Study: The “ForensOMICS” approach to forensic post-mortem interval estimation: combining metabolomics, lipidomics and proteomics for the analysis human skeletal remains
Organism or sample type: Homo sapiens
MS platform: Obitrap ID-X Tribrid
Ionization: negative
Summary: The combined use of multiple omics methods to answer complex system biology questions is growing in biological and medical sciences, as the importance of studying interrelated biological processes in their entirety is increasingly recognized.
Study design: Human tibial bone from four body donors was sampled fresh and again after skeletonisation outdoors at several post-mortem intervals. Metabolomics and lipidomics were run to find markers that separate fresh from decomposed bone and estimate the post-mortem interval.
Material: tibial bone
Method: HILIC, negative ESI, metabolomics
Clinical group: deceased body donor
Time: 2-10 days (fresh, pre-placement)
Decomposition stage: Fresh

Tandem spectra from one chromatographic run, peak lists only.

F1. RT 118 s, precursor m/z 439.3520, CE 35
65.9476=100
102.9806=92
146.0219=99
147.1414=88
250.0234=95

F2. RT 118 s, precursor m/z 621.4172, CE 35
85.0956=4
112.9851=4
291.1985=7
293.1780=15
295.2278=5
297.2422=7
305.2141=19
325.1829=100
339.1983=15
537.7900=4
575.5007=4

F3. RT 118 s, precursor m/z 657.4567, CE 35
112.9850=1
149.0425=1
157.0815=1
183.0114=3
248.1567=1
280.2015=1
285.7521=1
293.1770=3
297.2428=2
305.2136=2
308.1640=1
322.7030=1
325.1599=3
325.1828=100
339.1985=14
340.2031=2
575.2940=1
594.7679=1

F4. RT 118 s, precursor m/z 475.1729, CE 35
183.0112=1
339.1983=100
340.9708=1
407.1856=10

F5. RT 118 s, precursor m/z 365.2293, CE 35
72.0308=3
102.0544=3
115.0399=3
135.0810=3
136.1374=3
184.8973=3
243.1302=3
244.7724=3
279.2318=9
288.7031=4
297.2420=100
301.2149=11
311.7617=4
319.2256=34
365.2295=26

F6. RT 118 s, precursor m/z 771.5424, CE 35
125.1433=4
128.9281=3
305.2140=21
325.1604=5
325.1826=100
339.1982=26
367.2304=4
370.2952=5
428.2712=4
625.1629=5
663.3336=6
703.3862=7

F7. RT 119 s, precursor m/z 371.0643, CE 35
62.9981=3
75.9150=2
79.9567=19
96.9149=3
149.0090=3
224.2351=3
225.0067=5
225.0241=4
236.0408=3
270.1103=3
272.0154=3
305.2141=100
355.6591=3
357.0127=15

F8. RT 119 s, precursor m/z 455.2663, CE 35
96.9594=8
112.9848=6
137.8337=2
205.2313=2
289.3244=2
297.2417=5
325.1825=10
391.2324=17
409.2430=13
455.2664=100

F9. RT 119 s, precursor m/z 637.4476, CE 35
79.9568=4
83.9613=2
112.9852=3
123.0075=2
146.1203=2
183.0115=5
216.2274=2
277.9715=3
291.1981=2
295.2256=3
305.2142=88
325.1827=10
339.1748=4
339.1985=100
340.2022=6
341.1956=2
590.0343=2

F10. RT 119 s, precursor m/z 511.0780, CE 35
223.0269=14
225.0066=67
282.9921=12
304.1238=11
315.0612=28
325.1834=35
326.1865=41
333.0718=100
357.0139=15
409.2139=12
421.4171=11
436.3741=13
437.2678=11
465.1683=41

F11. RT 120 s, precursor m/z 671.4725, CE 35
183.0112=4
295.2261=2
297.2417=1
339.1983=100

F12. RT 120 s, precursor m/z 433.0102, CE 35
66.9521=12
112.9850=85
131.9772=13
203.1528=12
295.2272=13
297.2421=100
299.9634=13
313.2368=18
353.2836=13
365.2296=87

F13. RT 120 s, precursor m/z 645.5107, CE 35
97.0151=5
106.9375=4
177.9405=5
183.0109=5
190.0878=4
295.2270=21
305.2144=32
325.1829=100
339.1984=93
349.9908=5

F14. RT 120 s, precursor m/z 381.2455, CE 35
79.9568=14
96.9595=100
100.8530=9
239.9195=11
267.1032=11
271.8202=9
279.2315=16
295.2258=28
297.2421=39
304.9389=9
317.2085=18
335.2197=20

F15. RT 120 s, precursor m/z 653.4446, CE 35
92.0010=4
112.9850=7
183.0114=7
202.8660=4
252.8350=4
282.1313=4
289.2720=5
291.1980=8
305.2144=10
319.2300=5
321.2408=4
325.1833=6
339.1985=100
340.2023=6
483.3628=5
499.2068=4
541.3954=4
600.3372=4

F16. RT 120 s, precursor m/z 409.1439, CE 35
70.0226=5
89.0238=9
91.9336=5
101.1215=5
176.0389=5
186.2397=5
325.1832=34
339.1982=11
340.2025=8
341.1959=100
374.3734=5

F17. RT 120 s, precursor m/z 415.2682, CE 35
85.0227=35
113.0237=43
147.1578=34
186.0884=51
205.1502=38
279.2318=100
295.2285=36
330.3679=33
369.2220=34

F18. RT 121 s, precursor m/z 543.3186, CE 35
96.9593=2
155.0430=1
168.1961=1
177.9886=1
251.9229=1
298.2457=2
302.9935=1
339.1983=100
407.1852=19
543.3187=25

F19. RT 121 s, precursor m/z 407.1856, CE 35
183.0111=5
339.1983=100

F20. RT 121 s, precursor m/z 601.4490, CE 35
106.0743=10
111.9849=8
142.9608=9
158.8776=8
269.2112=58
305.2143=100
322.2267=8
339.1986=35
370.7240=10
385.3683=11
397.1576=10
566.6613=9

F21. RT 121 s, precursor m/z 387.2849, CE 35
79.9571=7
102.0554=30
118.1167=5
234.8169=6
279.2328=7
283.2731=8
319.2294=100

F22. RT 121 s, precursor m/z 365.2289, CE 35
102.9050=2
115.0394=3
157.0866=3
200.0664=2
220.2219=3
256.9638=3
279.2318=11
297.2421=100
301.2151=7
311.2405=3
319.2265=19
337.3705=3
341.2629=3
365.2294=29

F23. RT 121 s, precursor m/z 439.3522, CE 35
85.9679=84
95.0132=86
114.9632=93
118.8721=95
120.9075=98
151.9607=100
213.9581=87

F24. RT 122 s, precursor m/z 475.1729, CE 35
183.0110=1
339.1983=100
407.1855=16

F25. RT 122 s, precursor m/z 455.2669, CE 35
79.9772=5
96.9596=7
112.9850=8
113.9689=5
116.0758=5
130.9675=5
162.1220=6
231.8696=5
270.2136=5
297.2418=10
319.2295=24
339.1984=7
374.9797=5
387.2140=7
391.2325=32
409.2429=42
424.4899=5
455.2666=100

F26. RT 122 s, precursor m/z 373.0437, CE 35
79.9568=14
168.8677=4
217.7946=4
225.0063=5
305.2141=100
357.0128=7

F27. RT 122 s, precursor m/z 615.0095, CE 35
104.9987=100
186.1756=1
295.2271=2
377.3734=1
489.1303=2
505.8915=1

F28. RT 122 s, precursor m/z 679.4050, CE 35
103.9213=1
112.9848=2
125.0964=1
145.1725=2
170.8216=1
171.1021=2
183.0112=1
257.9221=1
295.2260=2
305.2138=4
319.2295=2
335.2904=1
339.1983=100
340.2040=2
342.1350=1
365.9059=2
407.1859=7
501.8616=1

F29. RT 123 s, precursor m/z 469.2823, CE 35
96.9596=10
112.9849=12
125.0963=9
155.0961=3
187.0964=9
225.1848=16
242.7255=4
243.1227=6
269.3063=4
333.0720=11
339.1984=35
343.2477=4
423.1230=4
423.3044=4
469.2823=100

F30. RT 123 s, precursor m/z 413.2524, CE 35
65.0402=90
129.9095=78
262.9173=100
277.8076=88
